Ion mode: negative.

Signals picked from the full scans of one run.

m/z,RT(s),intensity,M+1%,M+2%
638.655,1090,1.7e1,-,-
572.699,1090,1.3e1,-,-
150.919,1090,8.1e0,-,-
504.732,1090,8.1e0,-,-
134.985,1090,7.5e0,-,-
152.895,1091,2.4e1,-,-
162.929,1091,1.0e1,-,-
573.665,1091,5.1e0,-,-
219.874,1091,1.4e1,-,-
761.605,1091,1.1e1,-,-
160.891,1092,7.1e0,-,-
215.868,1092,6.1e0,-,-
615.719,1092,1.4e1,-,-
253.825,1092,8.2e0,-,-
456.753,1092,7.1e0,-,-
180.905,1093,1.5e1,-,-
183.016,1093,1.9e1,-,-
100.954,1093,8.1e0,-,-
658.647,1094,1.3e1,-,-
436.703,1094,6.1e0,-,-
128.932,1094,5.1e0,-,-
134.988,1094,1.4e1,-,-
186.879,1094,9.1e0,-,-
406.742,1094,5.1e0,-,-
112.983,1094,5.1e0,-,-
564.713,1094,4.9e0,-,-
126.881,1094,4.1e0,-,-
364.797,1095,1.6e1,-,-
508.725,1095,1.2e1,-,-
405.773,1095,3.0e0,-,-
336.788,1095,8.2e0,-,-
191.929,1095,8.1e0,-,-
105.938,1095,7.1e0,-,-
252.834,1095,7.1e0,-,-
182.895,1095,4.1e0,-,-
613.680,1096,9.1e0,-,-
319.797,1096,8.1e0,-,-
118.992,1096,6.1e0,-,-
703.601,1097,7.1e0,-,-
104.936,1097,3.0e0,-,-
206.967,1097,1.3e1,-,-
129.880,1097,1.1e1,-,-
654.644,1097,9.1e0,-,-
465.775,1097,7.1e0,-,-
408.789,1098,1.5e1,-,-
321.805,1098,7.0e0,-,-
669.587,1098,5.1e0,-,-
644.618,1098,4.1e0,-,-
174.877,1099,2.7e1,-,-
162.892,1099,1.3e1,-,-
496.707,1099,9.1e0,-,-
527.709,1099,5.2e0,-,-
350.832,1099,1.1e1,-,-
183.013,1100,1.8e1,-,-
152.897,1100,1.7e1,-,-
305.859,1100,9.1e0,-,-
613.693,1100,5.3e0,-,-
252.829,1100,4.8e0,-,-
526.706,1100,4.1e0,-,-
162.980,1101,1.2e1,-,-
100.953,1101,8.3e0,-,-
451.792,1102,6.1e0,-,-
206.972,1102,1.3e1,-,-
134.987,1102,1.2e1,-,-
728.620,1102,4.1e0,-,-
278.849,1102,3.0e0,-,-
379.790,1103,1.0e1,-,-
537.698,1103,9.1e0,-,-
504.734,1103,5.1e0,-,-
175.857,1103,7.1e0,-,-
180.902,1103,7.0e0,-,-
533.715,1103,6.7e0,-,-
435.718,1103,5.2e0,-,-
103.919,1104,1.9e1,-,-
130.888,1104,1.1e1,-,-
388.793,1104,5.1e0,-,-
671.629,1104,1.1e1,-,-
129.881,1104,7.1e0,-,-
308.858,1104,6.1e0,-,-
118.990,1104,6.0e0,-,-
162.896,1105,1.3e1,-,-
178.979,1105,1.1e1,-,-
160.891,1105,8.1e0,-,-
538.693,1105,5.4e0,-,-
261.868,1105,8.1e0,-,-
101.935,1105,4.1e0,-,-
116.929,1106,1.5e1,-,-
541.719,1106,1.0e1,-,-
164.892,1106,8.2e0,-,-
118.940,1106,5.1e0,-,-
582.708,1106,5.1e0,-,-
129.939,1106,3.0e0,-,-
183.018,1107,1.6e1,-,-
144.936,1107,6.1e0,-,-
207.839,1107,4.1e0,-,-
570.714,1107,1.5e1,-,-
615.708,1107,9.1e0,-,-
136.909,1107,8.1e0,-,-
290.831,1107,7.1e0,-,-
135.905,1107,4.1e0,-,-
801.555,1107,2.0e0,-,-
151.924,1108,4.7e0,-,-
453.775,1108,1.1e1,-,-
347.808,1108,4.1e0,-,-
262.860,1109,3.0e1,-,-
525.718,1109,7.7e0,-,-
100.935,1109,6.4e0,-,-
401.803,1109,2.0e0,-,-
307.854,1109,2.2e1,-,-
104.935,1109,5.1e0,-,-
650.662,1109,4.9e0,-,-
658.622,1109,3.0e0,-,-
218.869,1110,1.5e1,-,-
117.934,1110,6.1e0,-,-
144.895,1110,5.1e0,-,-
457.764,1110,6.1e0,-,-
206.915,1110,4.1e0,-,-
335.783,1111,4.1e0,-,-
673.661,1111,4.1e0,-,-
507.683,1111,2.0e0,-,-
193.899,1111,2.0e0,-,-
226.849,1111,2.0e0,-,-
344.869,1111,3.0e0,-,-
432.810,1112,4.0e0,-,-
379.790,1112,7.5e0,-,-
146.897,1113,5.8e0,-,-
542.722,1113,3.0e0,-,-
484.764,1113,2.0e0,-,-
525.692,1113,4.1e0,-,-
160.891,1114,1.1e1,-,-
158.893,1114,8.1e0,-,-
262.856,1114,1.9e1,-,-
424.781,1114,1.1e1,-,-
178.976,1114,1.0e1,-,-
132.867,1114,4.1e0,-,-
154.892,1114,4.1e0,-,-
218.869,1115,2.1e1,-,-
152.898,1115,1.7e1,-,-
183.012,1115,1.3e1,-,-
556.681,1115,5.1e0,-,-
611.169,1115,2.0e0,-,-
116.927,1115,1.7e1,-,-
162.984,1115,1.4e1,-,-
136.915,1116,4.1e0,-,-
671.661,1116,3.0e0,-,-
469.776,1116,1.0e1,-,-
611.695,1116,2.0e0,-,-
165.900,1117,5.1e0,-,-
278.843,1117,4.1e0,-,-
105.937,1118,6.1e0,-,-
159.893,1118,1.4e1,-,-
453.795,1118,9.2e0,-,-
714.628,1119,2.0e0,-,-
134.989,1119,1.4e1,-,-
174.882,1119,1.2e1,-,-
467.781,1120,7.1e0,-,-
118.988,1120,7.1e0,-,-
527.708,1120,4.1e0,-,-
146.939,1120,3.1e1,-,-
307.852,1120,1.6e1,-,-
113.940,1120,3.0e0,-,-
103.923,1121,1.5e1,-,-
162.893,1121,1.4e1,-,-
161.893,1121,4.7e0,-,-
453.780,1121,9.1e0,-,-
117.933,1121,7.1e0,-,-
178.979,1122,1.5e1,-,-
613.668,1122,6.1e0,-,-
264.876,1122,5.8e0,-,-
158.939,1122,5.1e0,-,-
129.881,1122,5.1e0,-,-
418.802,1122,3.0e0,-,-
158.893,1124,9.1e0,-,-
164.902,1124,8.1e0,-,-
134.870,1124,7.1e0,-,-
435.702,1124,4.1e0,-,-
376.784,1124,3.0e0,-,-
145.927,1125,1.6e1,-,-
105.933,1125,5.1e0,-,-
207.916,1125,4.1e0,-,-
346.869,1125,3.0e0,-,-
190.930,1126,2.4e1,-,-
319.796,1126,2.0e0,-,-
263.869,1127,1.8e1,-,-
183.012,1127,1.4e1,-,-
184.862,1127,3.0e0,-,-
391.768,1127,3.0e0,-,-
145.873,1127,2.0e0,-,-
152.897,1128,1.3e1,-,-
173.873,1128,2.3e1,-,-
118.992,1128,1.1e1,-,-
251.849,1128,2.0e0,-,-
191.927,1129,6.9e0,-,-
570.725,1129,5.1e0,-,-
305.833,1129,4.1e0,-,-
660.679,1129,4.1e0,-,-
190.925,1130,2.8e1,-,-
183.014,1130,1.3e1,-,-
218.866,1130,1.3e1,-,-
627.675,1130,2.0e0,-,-
